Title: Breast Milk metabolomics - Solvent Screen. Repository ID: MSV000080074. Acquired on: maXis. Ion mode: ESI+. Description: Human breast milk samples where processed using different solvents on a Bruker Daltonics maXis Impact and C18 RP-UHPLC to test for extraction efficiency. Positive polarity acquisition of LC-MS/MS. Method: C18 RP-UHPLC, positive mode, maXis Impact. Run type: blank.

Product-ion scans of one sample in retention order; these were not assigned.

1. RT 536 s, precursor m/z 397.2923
397.289; 100
189.008; 22
143.000; 20
181.052; 18
177.007; 18
128.980; 17
170.994; 17
199.028; 15
395.241; 15
379.318; 15
145.017; 14
170.022; 14
353.335; 14
147.014; 13
178.984; 13
214.032; 13
162.994; 13
120.990; 12
139.135; 12
221.157; 12
395.194; 12
181.126; 12

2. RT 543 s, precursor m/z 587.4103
587.414; 100
558.011; 26
184.892; 14
323.256; 13
498.659; 12
347.249; 12
124.086; 11
145.193; 11
397.172; 11
454.969; 11
185.892; 10
275.127; 10
232.764; 10
585.553; 10
373.101; 10
317.230; 10
351.257; 9
149.095; 9
170.970; 9
487.364; 9
471.163; 9
276.246; 9

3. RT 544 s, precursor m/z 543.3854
543.389; 100
256.264; 19
331.302; 11
311.294; 9
184.889; 8
541.531; 7
245.775; 6
379.266; 6
277.211; 6
393.145; 6
498.428; 6
442.986; 6
167.037; 6
140.989; 6
229.005; 6
236.029; 6
241.966; 6
273.106; 6
312.308; 6
337.169; 6
343.219; 6
102.087; 6

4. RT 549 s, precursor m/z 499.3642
499.365; 100
327.231; 12
497.361; 10
175.110; 9
82.945; 8
178.135; 8
277.187; 8
119.033; 8
496.328; 8
135.119; 7
184.889; 7
256.261; 7
197.094; 7
283.263; 7
186.884; 7
360.254; 7
151.115; 7
301.150; 7
386.794; 7
299.794; 7
346.071; 7
359.270; 7

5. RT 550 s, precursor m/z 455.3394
455.339; 100
273.031; 13
153.954; 10
339.928; 10
435.273; 9
351.243; 9
367.129; 8
257.288; 8
377.149; 8
276.874; 7
351.303; 7
123.113; 7
317.208; 7
314.366; 7
185.889; 7
361.113; 7
452.515; 7
234.197; 7
285.817; 7
326.201; 7
357.985; 7
396.247; 7

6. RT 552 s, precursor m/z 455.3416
455.344; 100
157.101; 13
121.016; 12
119.006; 11
337.355; 11
194.163; 11
291.231; 11
299.199; 11
189.113; 11
137.015; 10
185.894; 10
186.903; 10
140.085; 10
441.381; 10
87.929; 9
281.156; 9
229.125; 9
257.191; 9
315.197; 9
208.139; 9
319.226; 9
417.239; 9

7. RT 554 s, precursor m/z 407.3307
405.191; 100
360.336; 92
361.335; 81
407.336; 76
80.953; 76
242.296; 69
323.174; 69
361.290; 69
214.262; 65
365.296; 63
109.103; 60
341.245; 58
138.999; 57
405.318; 57
160.124; 55
215.113; 54
366.048; 54
117.076; 52
213.097; 52
341.972; 52
359.254; 50
301.152; 50

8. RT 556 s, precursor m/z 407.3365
242.297; 100
214.264; 71
171.216; 47
407.338; 42
91.077; 39
310.305; 39
303.254; 37
405.351; 35
120.982; 35
155.026; 34
145.111; 33
341.253; 33
360.344; 32
209.166; 32
223.137; 31
83.020; 31
317.224; 30
401.800; 30
328.251; 30
212.259; 29
161.172; 28
243.228; 28

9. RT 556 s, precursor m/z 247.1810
124.094; 100
148.095; 34
125.097; 23
107.067; 14
128.055; 11
136.086; 10
93.072; 10
172.065; 9
160.106; 9
189.123; 9
232.110; 9
145.111; 8
157.069; 8
245.082; 8
125.074; 8
149.094; 7
159.089; 7
80.073; 7
169.072; 7
207.131; 7
125.985; 7
129.071; 6

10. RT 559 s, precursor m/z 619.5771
540.033; 100
558.045; 34
478.013; 31
476.019; 24
393.989; 19
415.992; 17
413.999; 17
541.037; 15
456.012; 15
619.575; 12
331.972; 12
289.958; 8
351.980; 7
274.949; 7
458.005; 7
287.963; 6
245.951; 6
311.964; 6
416.978; 6
291.956; 5
373.981; 5
332.955; 5

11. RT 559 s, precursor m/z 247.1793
124.093; 100
148.095; 46
125.100; 12
107.064; 12
194.152; 11
160.133; 11
108.075; 11
164.892; 11
220.147; 11
161.143; 10
204.135; 10
133.078; 10
141.079; 10
111.989; 9
162.146; 9
149.105; 9
146.076; 8
212.166; 8
165.117; 7
217.099; 7
104.846; 6
177.028; 6

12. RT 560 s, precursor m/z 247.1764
124.092; 100
148.095; 26
107.063; 23
125.094; 13
189.125; 9
203.075; 9
190.111; 9
218.185; 8
78.896; 8
190.135; 8
83.062; 7
91.058; 7
81.074; 7
121.108; 7
108.067; 7
110.073; 7
173.023; 7
203.140; 7
143.004; 6
121.047; 6
121.021; 6
121.091; 6
